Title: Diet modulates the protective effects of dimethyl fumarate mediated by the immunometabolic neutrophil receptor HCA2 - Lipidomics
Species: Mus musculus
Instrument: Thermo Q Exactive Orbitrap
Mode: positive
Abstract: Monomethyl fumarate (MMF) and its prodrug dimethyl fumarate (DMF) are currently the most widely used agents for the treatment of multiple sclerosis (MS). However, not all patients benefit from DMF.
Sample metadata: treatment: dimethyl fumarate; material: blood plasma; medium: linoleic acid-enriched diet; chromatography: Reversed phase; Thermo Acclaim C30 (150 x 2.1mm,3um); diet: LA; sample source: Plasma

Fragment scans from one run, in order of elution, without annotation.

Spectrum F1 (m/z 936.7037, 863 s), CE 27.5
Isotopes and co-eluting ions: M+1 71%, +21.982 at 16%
(83.0858, 7), (91.9506, 26), (219.1760, 19), (308.2924, 7), (381.8512, 9), (577.5204, 100), (779.6292, 9)

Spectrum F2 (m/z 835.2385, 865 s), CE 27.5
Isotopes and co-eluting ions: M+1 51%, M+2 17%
(73.0472, 25), (82.0583, 18), (86.0967, 20), (91.0577, 49), (91.9540, 40), (108.9370, 14), (146.9827, 45), (164.1411, 15), (167.0561, 48), (184.0739, 100), (209.1668, 16), (239.0959, 47), (240.0962, 16), (283.7069, 16), (285.0112, 14), (299.0618, 33), (300.0620, 36), (301.0603, 34), (355.0707, 34), (356.0724, 38), (357.0689, 46), (358.0694, 25), (359.0289, 16), (360.0309, 27), (361.0273, 27), (419.8514, 15), (651.5309, 18), (652.6047, 35)

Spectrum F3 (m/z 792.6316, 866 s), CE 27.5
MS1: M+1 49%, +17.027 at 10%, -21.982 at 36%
(88.0703, 5), (91.9499, 11), (97.8846, 3), (184.0741, 47), (247.9811, 3), (655.6861, 3), (703.5457, 3), (792.6353, 100)

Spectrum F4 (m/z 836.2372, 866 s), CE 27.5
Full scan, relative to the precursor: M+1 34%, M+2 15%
(86.0966, 22), (91.0577, 22), (91.9533, 32), (146.9823, 45), (184.0739, 100), (239.0962, 12), (252.0598, 9), (299.0626, 15), (357.0691, 17), (368.2892, 10), (652.5968, 23), (776.5928, 10), (817.3993, 12)

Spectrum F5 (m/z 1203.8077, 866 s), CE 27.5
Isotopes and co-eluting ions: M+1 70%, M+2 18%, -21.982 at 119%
(91.9523, 100), (130.8818, 26), (172.9273, 24), (267.1270, 21), (655.4452, 24), (775.1081, 27), (1203.8091, 97)

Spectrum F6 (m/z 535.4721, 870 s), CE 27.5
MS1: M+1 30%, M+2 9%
(57.0703, 5), (71.0858, 9), (85.1013, 3), (91.9485, 3), (91.9534, 6), (107.0495, 100), (149.0601, 69), (163.1124, 9), (167.0710, 10), (216.1287, 3), (217.7710, 3), (277.8119, 3), (344.9514, 3), (354.1367, 3), (382.3509, 3)

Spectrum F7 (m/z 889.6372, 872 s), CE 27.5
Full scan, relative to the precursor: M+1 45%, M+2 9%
(86.0970, 16), (91.9506, 22), (91.9558, 7), (100.1323, 6), (146.9828, 25), (146.9938, 6), (150.0889, 6), (155.8065, 5), (312.1680, 6), (390.3043, 6), (508.1566, 6), (561.1727, 6), (635.6144, 6), (638.5861, 100), (762.5782, 44), (821.6619, 11)

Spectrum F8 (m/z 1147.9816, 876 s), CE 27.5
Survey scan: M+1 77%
(91.9536, 12), (265.3267, 6), (268.7135, 6), (306.2629, 6), (327.0627, 6), (553.4593, 18), (617.5134, 100), (710.6349, 8), (780.3755, 8)

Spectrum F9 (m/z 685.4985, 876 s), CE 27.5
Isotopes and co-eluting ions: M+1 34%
(66.0908, 21), (91.9510, 100), (371.3517, 28), (374.0270, 28), (392.1526, 24), (617.5070, 57)

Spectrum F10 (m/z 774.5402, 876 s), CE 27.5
(86.0967, 4), (104.1074, 1), (125.0000, 1), (184.0741, 100)

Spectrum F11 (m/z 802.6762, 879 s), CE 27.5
(60.0449, 1), (86.0968, 3), (91.9501, 2), (104.1073, 1), (125.0000, 1), (184.0740, 100), (185.0780, 3), (186.0782, 2), (622.6144, 2)

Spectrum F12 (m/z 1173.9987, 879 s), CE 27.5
(91.9477, 52), (91.9539, 83), (148.1149, 26), (180.2320, 25), (186.0328, 23), (633.4998, 40), (643.5242, 100), (711.7325, 29), (1095.0555, 31)

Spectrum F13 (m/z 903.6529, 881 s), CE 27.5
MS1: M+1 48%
(86.0967, 22), (91.9504, 5), (141.9520, 1), (146.9822, 14), (184.0736, 2), (201.0128, 1), (221.8530, 1), (480.5190, 1), (612.6042, 2), (652.6027, 100), (652.6969, 1), (776.4582, 3), (776.5950, 55), (835.6711, 14)

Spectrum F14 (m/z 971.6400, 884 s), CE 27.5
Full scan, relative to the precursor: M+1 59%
(71.0729, 2), (86.0967, 22), (91.9471, 3), (91.9521, 14), (96.1188, 3), (146.9821, 13), (239.2914, 3), (286.3535, 3), (652.6030, 100), (776.4611, 4), (776.5958, 62), (835.6687, 17), (961.1846, 4)

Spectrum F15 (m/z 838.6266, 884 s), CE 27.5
(80.9226, 1), (86.0967, 40), (87.1001, 7), (91.9482, 2), (91.9542, 4), (100.1029, 1), (146.9822, 44), (147.9856, 4), (148.9868, 4), (184.0740, 45), (215.8632, 2), (239.1437, 2), (473.9145, 2), (613.6154, 2), (615.6206, 2), (652.5985, 3), (653.6065, 24), (654.6095, 34), (655.6136, 100), (778.6066, 8), (779.6032, 40), (796.0361, 2), (816.4745, 2)

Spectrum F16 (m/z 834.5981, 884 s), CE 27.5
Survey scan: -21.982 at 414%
(58.9366, 5), (75.0489, 6), (76.0237, 6), (86.0967, 30), (89.9420, 5), (91.0774, 5), (91.9504, 27), (131.0302, 7), (146.9820, 37), (163.1473, 6), (184.0740, 100), (232.2716, 7), (280.7607, 7), (373.2280, 6), (373.8860, 7), (598.6931, 7), (651.5342, 29), (652.5999, 25)

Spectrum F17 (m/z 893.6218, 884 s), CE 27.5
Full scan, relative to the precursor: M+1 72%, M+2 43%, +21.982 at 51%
(79.9292, 6), (86.0967, 33), (91.9520, 36), (146.9817, 19), (163.8836, 10), (184.0739, 92), (583.9739, 10), (652.6024, 100), (776.5915, 57), (813.5672, 9), (835.6663, 14), (855.3680, 8)

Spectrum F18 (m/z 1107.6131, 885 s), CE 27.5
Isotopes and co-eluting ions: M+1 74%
(91.9486, 76), (91.9545, 50), (96.9893, 29), (125.0576, 32), (172.1187, 30), (274.9608, 29), (296.7501, 30), (445.7633, 38), (601.2986, 32), (652.5987, 100), (776.5900, 98)

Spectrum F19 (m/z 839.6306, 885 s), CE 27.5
(86.0968, 22), (87.1001, 7), (91.9515, 26), (146.9823, 34), (148.9857, 6), (184.0738, 100), (185.0788, 8), (238.2549, 6), (284.8431, 6), (290.9880, 6), (304.7046, 7), (319.7501, 6), (397.4427, 6), (450.2745, 6), (653.6072, 7), (654.6044, 30), (655.6085, 27), (656.6165, 53), (779.6000, 6), (780.6036, 29), (784.6650, 7)

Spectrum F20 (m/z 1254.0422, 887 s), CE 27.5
(91.9528, 100), (134.8326, 26), (194.0275, 23), (241.0598, 22), (283.0962, 32), (394.7158, 25), (643.5240, 47), (1017.4764, 26)

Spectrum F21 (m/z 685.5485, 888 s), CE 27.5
(63.0664, 70), (356.1048, 88), (547.8574, 100), (605.1777, 98)

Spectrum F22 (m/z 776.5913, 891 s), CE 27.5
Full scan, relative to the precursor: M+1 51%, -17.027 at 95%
(75.0643, 2), (86.0967, 4), (91.9515, 22), (146.9823, 14), (184.0740, 100), (185.0774, 23), (186.0785, 6), (199.0010, 2), (412.9855, 3), (482.1863, 3), (652.6019, 50), (684.3107, 3), (776.5922, 4)

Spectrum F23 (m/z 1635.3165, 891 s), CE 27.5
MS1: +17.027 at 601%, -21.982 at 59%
(113.7018, 7), (124.7753, 7), (126.4427, 10), (138.6286, 7), (150.0474, 9), (184.0739, 32), (318.6342, 12), (374.5320, 12), (384.5216, 13), (403.2108, 12), (536.4829, 15), (650.6486, 13), (652.6008, 100), (653.6019, 26), (762.5881, 16), (776.5911, 86), (777.6085, 17), (801.7271, 14), (835.6692, 35)

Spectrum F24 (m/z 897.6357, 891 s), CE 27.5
(86.0968, 50), (91.9489, 50), (91.9547, 60), (128.1213, 26), (167.0222, 28), (285.3052, 33), (554.3280, 100), (897.6322, 54)

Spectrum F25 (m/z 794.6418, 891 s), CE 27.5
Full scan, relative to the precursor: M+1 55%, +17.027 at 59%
(65.9911, 2), (86.0966, 5), (91.9511, 9), (184.0739, 100), (264.2693, 5), (338.7945, 3), (673.4476, 3)

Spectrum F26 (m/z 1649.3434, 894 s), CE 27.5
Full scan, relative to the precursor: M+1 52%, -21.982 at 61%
(146.9821, 8), (198.0894, 3), (612.6099, 2), (613.6121, 2), (630.6213, 2), (652.6018, 100), (653.6053, 59), (654.6096, 1), (776.5946, 69), (777.5979, 46), (778.6045, 1), (835.5095, 1), (835.6687, 24), (836.6710, 19)

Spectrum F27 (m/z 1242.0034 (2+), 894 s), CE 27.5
(198.0884, 2), (612.6031, 3), (630.6244, 1), (652.6021, 100), (653.6054, 29), (776.5947, 95), (777.5978, 32), (778.6025, 1), (835.6683, 50), (836.6716, 18)

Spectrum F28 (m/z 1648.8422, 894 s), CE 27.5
(146.9821, 6), (198.0896, 2), (612.6108, 2), (630.6201, 1), (652.6022, 100), (653.6054, 7), (776.5948, 72), (777.5983, 6), (835.6686, 28), (836.6708, 2)

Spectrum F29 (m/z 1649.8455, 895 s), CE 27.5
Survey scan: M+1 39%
(146.9821, 9), (198.0899, 3), (612.6075, 2), (613.6145, 2), (630.6201, 1), (652.6020, 100), (653.6053, 75), (654.6099, 4), (776.5948, 68), (777.5979, 56), (778.5999, 4), (835.6681, 22), (836.6713, 21), (837.6710, 1)

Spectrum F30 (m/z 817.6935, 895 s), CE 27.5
(86.0966, 3), (125.0000, 1), (184.0739, 100), (185.0774, 15), (186.0782, 2)
